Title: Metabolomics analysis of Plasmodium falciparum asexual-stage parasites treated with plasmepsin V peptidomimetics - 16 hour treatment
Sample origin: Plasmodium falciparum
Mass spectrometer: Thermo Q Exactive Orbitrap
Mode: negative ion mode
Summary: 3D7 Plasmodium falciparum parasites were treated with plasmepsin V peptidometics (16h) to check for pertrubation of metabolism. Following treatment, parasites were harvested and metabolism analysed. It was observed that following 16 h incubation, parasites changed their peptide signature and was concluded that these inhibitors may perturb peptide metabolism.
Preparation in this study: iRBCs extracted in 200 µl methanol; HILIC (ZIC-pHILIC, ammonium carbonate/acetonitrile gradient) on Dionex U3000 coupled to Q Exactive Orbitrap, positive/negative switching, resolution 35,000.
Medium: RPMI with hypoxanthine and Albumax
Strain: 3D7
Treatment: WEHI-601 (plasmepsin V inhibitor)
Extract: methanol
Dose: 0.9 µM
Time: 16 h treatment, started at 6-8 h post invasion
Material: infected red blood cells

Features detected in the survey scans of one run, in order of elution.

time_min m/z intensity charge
9.17 100.997 7.1e4 -
9.17 228.969 6.9e4 -
9.17 966.013 6.7e4 -
9.17 919.700 6.3e4 -
9.17 188.906 6.2e4 -
9.17 91.639 6.1e4 -
9.17 100.973 5.9e4 -
9.18 792.246 7.5e4 -
9.18 738.113 7.3e4 -
9.18 167.058 6.6e4 -
9.20 284.268 6.7e4 -
9.22 193.123 5.5e4 -
9.23 686.781 6.6e4 -
9.25 301.141 1.3e5 -
9.25 833.744 7.5e4 -
9.25 730.786 5.8e4 -
9.25 100.992 5.4e4 -
9.25 156.943 5.3e4 -
9.26 100.975 7.7e4 -
9.26 119.050 6.1e4 -
9.26 719.096 5.2e4 -
9.28 250.037 1.4e5 -
9.28 683.820 5.3e4 -
9.30 610.825 9.5e4 -
9.30 895.370 7.7e4 -
9.31 537.832 1.2e5 -
9.31 188.973 5.7e4 -
9.33 643.797 9.1e4 -
9.33 91.639 6.1e4 -
9.36 979.348 7.9e4 -
9.36 746.757 5.3e4 -
9.37 289.141 1.2e5 -
9.37 122.958 6.3e4 -
9.39 371.219 6.7e4 -
9.39 100.979 6.6e4 -
9.41 780.762 7.6e4 -
9.41 864.731 7.5e4 -
9.42 267.066 1.4e5 -
9.42 758.773 6.5e4 -
9.44 686.282 8.1e4 -
9.45 160.062 7.1e4 -
9.47 123.902 1.9e5 -
9.47 188.957 7.7e4 -
9.52 206.047 1.7e5 -
9.52 188.968 8.4e4 -
9.52 168.050 7.5e4 -
9.52 100.997 7.1e4 -
9.52 122.984 7.0e4 -
9.53 116.935 8.6e4 -
9.55 886.728 7.2e4 -
9.55 616.987 5.5e4 -
9.57 700.847 8.3e4 -
9.60 535.288 1.1e5 -
9.60 237.045 8.9e4 -
9.60 150.056 7.7e4 -
9.60 753.831 7.7e4 -
9.60 758.762 7.1e4 -
9.60 100.973 6.3e4 -
9.61 488.917 2.5e5 1
9.61 806.811 7.2e4 -
9.61 1116.643 5.3e4 -
9.63 217.083 7.0e4 -
9.64 377.136 1.9e5 1
9.64 251.071 6.5e4 -
9.66 455.931 2.0e5 -
9.66 788.897 5.2e4 -
9.68 204.064 2.8e5 -
9.68 248.054 2.2e5 -
9.68 435.935 1.4e5 -
9.68 652.787 1.2e5 -
9.68 477.927 5.7e4 -
9.68 647.865 5.6e4 -
9.68 720.846 5.4e4 -
9.68 537.288 5.4e4 -
9.69 682.933 1.1e5 -
9.69 147.045 9.0e4 -
9.69 766.915 7.2e4 -
9.69 310.029 6.8e4 -
9.69 415.993 6.5e4 -
9.69 376.000 5.3e4 -
9.71 521.957 5.3e4 -
9.72 481.965 9.0e4 -
9.72 587.930 8.5e4 -
9.74 415.184 3.5e5 1
9.74 237.111 1.0e5 -
9.75 490.869 1.2e5 -
9.75 237.059 7.6e4 -
9.75 569.266 5.5e4 -
9.75 684.885 5.3e4 -
9.77 437.887 2.8e5 -
9.77 489.304 8.0e4 -
9.77 596.834 7.2e4 -
9.77 478.435 6.9e4 -
9.79 384.905 3.1e5 -
9.79 472.954 1.7e5 -
9.79 119.050 6.8e4 -
9.79 425.454 5.7e4 -
9.79 352.420 5.4e4 -
9.80 404.901 2.3e5 -
9.80 445.451 7.3e4 -
